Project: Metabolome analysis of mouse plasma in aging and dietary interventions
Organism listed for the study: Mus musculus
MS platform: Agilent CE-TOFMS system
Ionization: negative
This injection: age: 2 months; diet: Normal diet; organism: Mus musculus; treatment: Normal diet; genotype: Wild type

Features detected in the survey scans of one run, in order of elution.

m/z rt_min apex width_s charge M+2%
117.996 2.28 1.7e3 6 - -
118.349 2.29 1.9e3 6 - -
118.071 2.29 1.7e3 5 - -
120.798 2.30 2.9e3 5 - -
194.988 2.30 2.3e3 30 - -
118.122 2.31 1.9e3 6 - -
120.568 2.32 3.8e3 5 - -
118.685 2.32 1.7e3 5 - -
121.182 2.35 2.5e3 5 - -
61.472 2.35 1.8e3 5 - -
60.121 2.36 9.1e3 7 - -
60.618 2.36 3.4e3 5 - -
61.422 2.36 1.9e3 6 - -
120.868 2.37 2.5e3 4 - -
61.185 2.37 2.4e3 5 - -
120.287 2.38 5.5e3 5 - -
60.491 2.38 4.5e3 4 - -
58.722 2.38 4.2e3 9 - -
118.451 2.39 2.0e3 7 - -
120.536 2.40 3.8e3 4 - -
106.021 2.40 2.2e3 24 - -
61.728 2.40 1.5e3 7 - -
60.166 2.41 7.2e3 20 - -
58.972 2.41 4.4e3 10 - -
60.527 2.41 3.9e3 4 - -
61.163 2.41 2.6e3 5 - -
194.983 2.42 2.6e3 7 - -
92.542 2.42 2.0e3 5 - -
121.572 2.42 1.7e3 5 - -
61.751 2.44 1.7e3 5 - -
59.949 2.45 8.1e3 4 - -
92.162 2.45 6.1e3 4 - -
121.304 2.45 2.2e3 9 - -
294.981 2.45 1.9e3 264 - -
64.991 2.45 1.5e3 7 - -
92.671 2.45 1.5e3 4 - -
94.017 2.46 4.6e3 39 - -
92.313 2.46 3.5e3 9 - -
121.393 2.46 1.9e3 5 - -
121.637 2.46 1.6e3 5 - -
92.291 2.47 3.6e3 3 - -
92.257 2.48 4.1e3 8 - -
61.673 2.48 1.6e3 5 - -
61.317 2.50 2.1e3 5 - -
58.785 2.51 4.2e3 7 - -
58.704 2.51 4.1e3 3 - -
121.368 2.51 2.0e3 5 - -
120.945 2.54 2.6e3 7 - -
118.401 2.54 1.9e3 5 - -
682.020 2.54 1.5e3 11 - -
60.184 2.55 7.0e3 24 - -
118.603 2.55 2.0e3 5 - -
118.552 2.55 1.8e3 5 - -
118.299 2.56 2.0e3 5 - -
62.103 2.57 1.4e3 9 - -
121.862 2.57 1.4e3 5 - -
61.828 2.58 1.4e3 4 - -
96.973 2.58 1.4e3 29 - -
61.090 2.59 3.2e3 7 - -
106.025 2.59 2.1e3 7 - -
58.883 2.60 4.2e3 7 - -
118.577 2.60 1.8e3 9 - -
121.483 2.61 1.9e3 5 - -
120.574 2.64 3.7e3 5 - -
124.036 2.65 3.4e3 295 - -
61.628 2.65 1.6e3 6 - -
65.997 2.65 1.4e3 7 - -
120.619 2.66 3.3e3 6 - -
58.665 2.68 4.0e3 5 - -
120.894 2.68 2.8e3 8 - -
60.926 2.68 2.6e3 4 - -
106.021 2.68 2.1e3 9 - -
59.945 2.69 7.6e3 7 - -
120.203 2.69 7.3e3 9 - -
92.268 2.69 4.0e3 7 - -
60.944 2.69 2.5e3 5 - -
118.009 2.69 1.7e3 5 - -
118.470 2.73 1.8e3 5 - -
122.046 2.74 2.7e3 7 - -
150.048 2.75 2.2e3 224 - -
118.406 2.75 1.9e3 6 - -
60.645 2.76 3.7e3 7 - -
60.963 2.76 2.5e3 9 - -
118.895 2.76 1.6e3 6 - -
120.510 2.77 4.0e3 6 - -
92.476 2.77 2.2e3 6 - -
121.265 2.78 2.1e3 5 - -
121.740 2.78 1.6e3 5 - -
121.688 2.78 1.5e3 7 - -
94.991 2.78 1.4e3 14 - -
58.829 2.79 4.1e3 10 - -
194.984 2.79 2.2e3 7 - -
123.993 2.79 2.1e3 45 - -
59.895 2.81 8.2e3 5 - -
120.555 2.81 3.7e3 5 - -
91.036 2.81 2.6e3 7 - -
77.023 2.81 1.9e3 4 - -
58.972 2.83 4.3e3 13 - -
89.025 2.83 1.6e3 72 - -
59.931 2.84 7.8e3 7 - -
121.214 2.84 2.3e3 7 - -
92.190 2.86 5.0e3 5 - -
60.537 2.86 3.9e3 6 - -
121.252 2.86 2.1e3 5 - -
682.022 2.86 1.4e3 17 - -
58.856 2.88 4.3e3 5 - -
61.518 2.88 1.8e3 6 - -
58.883 2.89 4.0e3 5 - -
120.587 2.89 3.7e3 5 - -
134.043 2.89 3.1e3 49 - -
106.021 2.89 2.3e3 17 - -
121.278 2.89 2.2e3 8 - -
61.481 2.89 1.8e3 4 - -
118.603 2.89 1.8e3 4 - -
61.600 2.89 1.7e3 4 - -
92.436 2.90 2.6e3 4 - -
61.641 2.90 1.7e3 8 - -
58.838 2.91 4.2e3 5 - -
60.604 2.91 3.5e3 6 - -
118.933 2.91 1.8e3 5 - -
60.954 2.93 2.6e3 5 - -
61.153 2.93 2.5e3 6 - -
60.148 2.94 7.4e3 7 - -
120.914 2.94 2.5e3 7 - -
194.988 2.94 2.3e3 12 - -
118.730 2.94 1.7e3 6 - -
121.932 2.94 1.5e3 7 - -
164.055 2.95 2.1e3 399 - -
60.410 2.96 4.6e3 6 - -
60.550 2.96 3.9e3 5 - -
59.845 2.98 9.8e3 7 - -
58.624 2.98 3.7e3 8 - -
121.842 2.98 1.5e3 3 - -
60.618 2.99 3.5e3 5 - -
61.089 2.99 3.3e3 9 - -
118.148 2.99 2.0e3 5 - -
120.408 3.00 4.3e3 3 - -
58.892 3.01 4.1e3 5 - -
118.363 3.01 2.0e3 7 - -
60.184 3.03 6.7e3 9 - -
118.958 3.03 1.6e3 6 - -
66.000 3.03 1.6e3 24 - -
58.856 3.04 4.1e3 5 - -
121.400 3.05 2.0e3 3 - -
60.138 3.06 8.3e3 5 - -
120.945 3.06 2.4e3 5 - -
94.016 3.08 4.8e3 51 - -
59.918 3.10 7.9e3 5 - -
60.166 3.12 7.2e3 10 - -
60.772 3.12 2.9e3 6 - -
121.220 3.12 2.4e3 5 - -
61.226 3.12 2.3e3 4 - -
62.066 3.14 1.4e3 6 - -
60.148 3.15 7.2e3 7 - -
58.941 3.15 4.6e3 8 - -
121.304 3.15 2.1e3 7 - -
118.521 3.15 1.8e3 7 - -
121.470 3.15 1.8e3 7 - -
120.210 3.16 6.9e3 5 - -
61.254 3.16 2.2e3 3 - -
61.317 3.16 2.1e3 7 - -
96.973 3.16 1.6e3 37 - -
118.964 3.18 1.7e3 7 - -
61.883 3.18 1.4e3 7 - -
60.546 3.19 3.9e3 5 - -
61.190 3.19 2.4e3 7 - -
65.997 3.19 1.5e3 6 - -
61.117 3.22 3.1e3 11 - -
106.025 3.22 2.3e3 8 - -
121.547 3.23 1.8e3 8 - -
118.831 3.23 1.7e3 5 - -
120.536 3.25 4.0e3 5 - -
60.166 3.26 6.7e3 3 - -
60.917 3.27 2.6e3 9 - -
91.034 3.28 1.8e3 4 - -
61.500 3.29 1.7e3 7 - -
118.413 3.32 2.0e3 5 - -
92.162 3.33 6.0e3 3 - -
92.291 3.33 3.6e3 11 - -
118.933 3.33 1.7e3 9 - -
118.742 3.34 1.7e3 5 - -
60.437 3.35 4.5e3 4 - -
121.265 3.35 2.3e3 4 - -
123.989 3.35 2.2e3 7 - -
60.129 3.36 8.6e3 6 - -
61.564 3.36 1.8e3 5 - -
59.774 3.37 1.1e4 6 - -
120.408 3.37 4.3e3 5 - -
58.891 3.37 4.3e3 11 - -
61.089 3.38 3.2e3 9 - -
121.432 3.38 2.0e3 7 - -
118.666 3.38 1.7e3 5 - -
61.875 3.38 1.4e3 6 - -
118.527 3.39 2.0e3 9 - -
92.190 3.40 5.2e3 16 - -
92.218 3.40 4.4e3 4 - -
120.817 3.40 2.8e3 10 - -
92.268 3.42 4.0e3 6 - -
65.998 3.42 1.4e3 7 - -
92.314 3.43 3.4e3 13 - -
121.714 3.44 1.6e3 5 - -
92.638 3.44 1.5e3 7 - -
61.847 3.46 1.5e3 10 - -
120.434 3.47 4.3e3 5 - -
60.487 3.47 4.1e3 8 - -
118.869 3.47 1.7e3 5 - -
60.184 3.48 7.0e3 20 - -
119.988 3.48 6.3e3 5 - -
58.642 3.48 3.9e3 5 - -
123.989 3.49 2.1e3 6 - -
75.983 3.49 2.1e3 6 - -
106.025 3.49 2.1e3 4 - -
121.663 3.49 1.5e3 6 - -
120.173 3.50 7.8e3 12 - -
120.332 3.50 4.9e3 3 - -
120.383 3.50 4.8e3 7 - -
58.727 3.50 4.2e3 7 - -
61.090 3.50 3.1e3 7 - -
92.531 3.50 2.0e3 8 - -
62.085 3.50 1.4e3 8 - -
121.566 3.52 1.8e3 8 - -
61.618 3.52 1.6e3 7 - -
60.926 3.53 2.6e3 5 - -
194.988 3.54 2.2e3 4 - -
61.682 3.54 1.5e3 7 - -
61.327 3.55 2.1e3 9 - -
121.393 3.56 1.9e3 5 - -
121.766 3.56 1.4e3 5 - -
58.611 3.57 3.6e3 7 - -
61.153 3.57 2.4e3 3 - -
106.021 3.57 2.2e3 11 - -
121.535 3.57 1.7e3 6 - -
60.754 3.58 3.1e3 6 - -
92.313 3.59 3.3e3 7 - -
89.024 3.59 1.7e3 31 - -
134.043 3.60 2.6e3 9 - -
118.628 3.60 1.8e3 4 - -
60.211 3.62 6.2e3 4 - -
58.825 3.62 4.4e3 7 - -
60.555 3.62 3.8e3 9 - -
61.126 3.63 2.8e3 7 - -
118.856 3.63 1.6e3 11 - -
117.972 3.63 1.5e3 5 - -
120.185 3.64 7.2e3 8 - -
120.459 3.64 4.0e3 5 - -
61.550 3.64 1.7e3 7 - -
118.723 3.64 1.6e3 5 - -
123.993 3.65 2.2e3 20 - -
60.808 3.66 3.1e3 7 - -
61.719 3.66 1.5e3 4 - -
61.090 3.67 3.1e3 9 - -
61.245 3.69 2.2e3 8 - -
92.638 3.69 1.6e3 9 - -
66.001 3.71 1.5e3 17 - -
58.941 3.72 4.5e3 6 - -
61.728 3.72 1.5e3 4 - -
60.374 3.73 4.7e3 7 - -
58.581 3.73 3.4e3 5 - -
94.017 3.74 4.7e3 25 - -
58.749 3.74 4.2e3 7 - -
60.184 3.77 6.9e3 14 - -
120.613 3.77 3.5e3 9 - -
62.027 3.77 2.6e3 11 - -
92.425 3.77 2.4e3 4 - -
60.419 3.78 4.5e3 4 - -
120.173 3.79 7.6e3 9 - -
60.319 3.79 5.2e3 6 - -
120.274 3.81 5.5e3 6 - -
122.041 3.81 2.9e3 8 - -
61.568 3.81 1.7e3 9 - -
60.202 3.82 6.4e3 5 - -
60.248 3.82 6.0e3 6 - -
60.346 3.82 5.0e3 7 - -
92.403 3.82 2.7e3 9 - -
682.022 3.82 1.6e3 73 - -
94.992 3.82 1.6e3 31 - -
121.226 3.83 2.3e3 8 - -
118.933 3.83 1.8e3 7 - -
121.694 3.84 1.5e3 8 - -
58.631 3.85 3.9e3 7 - -
61.167 3.86 2.5e3 7 - -
118.710 3.86 1.7e3 4 - -
61.281 3.88 2.1e3 5 - -
194.989 3.88 2.0e3 7 - -
121.560 3.88 1.7e3 4 - -
61.901 3.89 1.4e3 4 - -
121.541 3.91 1.7e3 5 - -
121.573 3.91 1.7e3 6 - -
61.290 3.92 2.1e3 5 - -
121.752 3.93 1.5e3 7 - -
61.518 3.95 1.8e3 6 - -
119.904 3.96 7.3e3 5 - -
60.288 3.96 5.5e3 5 - -
60.374 3.96 5.0e3 11 - -
61.326 3.96 2.2e3 5 - -
118.691 3.96 1.8e3 9 - -
118.971 3.96 1.8e3 9 - -
121.599 3.97 1.8e3 5 - -
61.719 3.98 1.6e3 4 - -
121.630 3.98 1.6e3 3 - -
58.572 3.99 3.1e3 7 - -
118.280 3.99 2.0e3 7 - -
118.489 3.99 1.9e3 7 - -
121.470 4.01 1.9e3 4 - -
92.313 4.02 3.5e3 8 - -
92.336 4.02 3.2e3 6 - -
120.945 4.02 2.4e3 5 - -
58.847 4.03 4.2e3 5 - -
118.400 4.03 2.0e3 13 - -
60.582 4.04 3.7e3 5 - -
60.790 4.04 3.1e3 4 - -
91.036 4.04 1.5e3 13 - -
144.996 4.06 2.2e3 128 - -
123.993 4.07 2.2e3 38 - -
121.252 4.07 2.2e3 8 - -
94.017 4.08 4.8e3 9 - -
60.166 4.09 7.0e3 6 - -
62.094 4.09 1.4e3 5 - -
120.664 4.11 3.6e3 17 - -
65.998 4.11 1.5e3 25 - -
117.959 4.11 1.5e3 6 - -
60.184 4.12 6.9e3 39 - -
120.242 4.12 5.9e3 5 - -
61.226 4.12 2.2e3 7 - -
106.025 4.12 2.0e3 15 - -
61.801 4.12 1.5e3 7 - -
60.758 4.13 2.9e3 7 - -
61.290 4.14 2.2e3 9 - -
58.937 4.16 4.4e3 3 - -
118.824 4.16 1.6e3 7 - -
119.885 4.17 7.6e3 4 - -
62.027 4.17 2.6e3 11 - -
118.223 4.17 2.0e3 7 - -
61.636 4.17 1.5e3 6 - -
58.567 4.18 3.1e3 5 - -
61.090 4.20 3.0e3 4 - -
118.679 4.21 1.6e3 5 - -
61.765 4.21 1.5e3 5 - -
92.162 4.22 6.0e3 6 - -
58.811 4.22 4.4e3 3 - -
92.476 4.22 2.2e3 6 - -
92.571 4.22 1.8e3 7 - -
60.917 4.23 2.6e3 9 - -
60.659 4.24 3.4e3 9 - -
106.021 4.24 2.0e3 18 - -
118.401 4.24 2.0e3 5 - -
122.046 4.25 2.7e3 7 - -
194.984 4.25 2.4e3 32 - -
60.795 4.26 3.0e3 8 - -
60.681 4.27 3.2e3 5 - -
61.948 4.28 1.4e3 10 - -
58.660 4.30 4.0e3 5 - -
92.313 4.30 3.6e3 9 - -
60.609 4.32 3.7e3 9 - -
134.047 4.32 2.2e3 4 - -
60.451 4.33 4.4e3 7 - -
58.918 4.33 3.9e3 5 - -
120.945 4.33 2.5e3 9 - -
120.173 4.34 7.7e3 16 - -
60.202 4.34 6.6e3 5 - -
92.509 4.35 2.0e3 3 - -
60.464 4.37 4.3e3 6 - -
92.347 4.37 3.0e3 5 - -
121.380 4.37 2.0e3 5 - -
60.288 4.38 5.6e3 5 - -
122.036 4.38 2.9e3 9 - -
118.927 4.38 1.8e3 9 - -
118.141 4.40 2.1e3 6 - -
92.191 4.41 5.2e3 6 - -
94.018 4.42 4.3e3 5 - -
120.868 4.43 2.6e3 4 - -
106.025 4.44 2.2e3 16 - -
92.598 4.44 1.6e3 5 - -
61.212 4.46 2.3e3 8 - -
61.710 4.46 1.5e3 5 - -
58.829 4.47 4.2e3 6 - -
118.540 4.47 1.8e3 5 - -
60.604 4.50 3.6e3 6 - -
134.047 4.50 2.7e3 4 - -
118.502 4.50 1.9e3 3 - -
118.755 4.50 1.7e3 9 - -
94.991 4.50 1.5e3 22 - -
92.700 4.50 1.5e3 6 - -
92.660 4.50 1.4e3 5 - -
60.346 4.52 5.1e3 5 - -
61.235 4.53 2.4e3 10 - -
106.021 4.53 2.0e3 11 - -
60.795 4.54 2.8e3 7 - -
61.902 4.54 1.4e3 9 - -
121.560 4.55 1.7e3 6 - -
92.191 4.56 5.0e3 4 - -
61.090 4.56 3.1e3 7 - -
121.855 4.56 1.4e3 4 - -
122.042 4.57 2.8e3 3 - -
62.026 4.57 2.5e3 12 - -
121.329 4.57 2.0e3 5 - -
61.518 4.57 1.8e3 4 - -
58.932 4.58 4.7e3 7 - -
94.016 4.58 4.7e3 34 - -
60.211 4.61 6.3e3 5 - -
